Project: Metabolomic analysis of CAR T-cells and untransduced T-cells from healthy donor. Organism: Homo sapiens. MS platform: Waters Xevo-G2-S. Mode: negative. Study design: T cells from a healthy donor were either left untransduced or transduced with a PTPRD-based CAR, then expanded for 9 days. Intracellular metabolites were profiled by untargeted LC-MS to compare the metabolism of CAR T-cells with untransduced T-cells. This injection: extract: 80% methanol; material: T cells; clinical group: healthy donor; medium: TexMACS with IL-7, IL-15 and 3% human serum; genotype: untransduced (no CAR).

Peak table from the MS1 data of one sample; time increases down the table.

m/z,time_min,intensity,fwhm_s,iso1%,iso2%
746.912,15.54,2.7e4,30,-,-
371.609,15.54,2.7e4,8,-,-
747.149,15.54,2.6e4,23,26,-
956.897,15.54,2.2e4,39,-,-
1188.896,15.54,2.0e4,22,23,-
413.345,15.54,1.9e4,12,-,-
526.965,15.54,1.5e4,23,21,16
1256.883,15.54,1.5e4,19,23,-
694.896,15.54,1.2e4,32,-,-
832.977,15.54,9.7e3,23,-,-
725.167,15.54,9.4e3,17,-,-
883.129,15.54,8.8e3,26,-,-
1182.878,15.54,8.2e3,15,-,-
552.902,15.54,7.9e3,24,-,-
829.153,15.54,7.6e3,22,-,-
932.917,15.54,7.6e3,31,-,-
994.885,15.54,7.0e3,15,-,-
1250.870,15.54,6.8e3,13,-,-
996.875,15.54,6.4e3,15,-,-
894.945,15.54,5.9e3,10,-,-
230.994,15.54,5.5e3,23,-,-
962.931,15.54,5.5e3,13,-,-
1285.275,15.54,5.0e3,14,-,-
930.893,15.54,4.8e3,17,-,-
897.145,15.54,4.7e3,28,-,-
762.164,15.54,4.5e3,8,-,-
1064.866,15.54,4.5e3,20,-,-
497.960,15.55,3.0e4,45,-,-
362.593,15.55,2.8e4,11,-,-
580.898,15.55,1.6e4,29,-,-
560.917,15.55,1.5e4,27,-,-
626.908,15.55,1.5e4,31,-,-
594.955,15.55,1.1e4,23,-,-
730.113,15.55,1.1e4,4,-,-
662.945,15.55,8.1e3,30,-,-
1183.117,15.55,7.2e3,16,-,-
1130.866,15.55,5.5e3,17,-,-
898.862,15.55,5.5e3,27,-,-
674.912,15.55,4.2e3,11,-,-
377.284,15.55,4.1e3,25,-,-
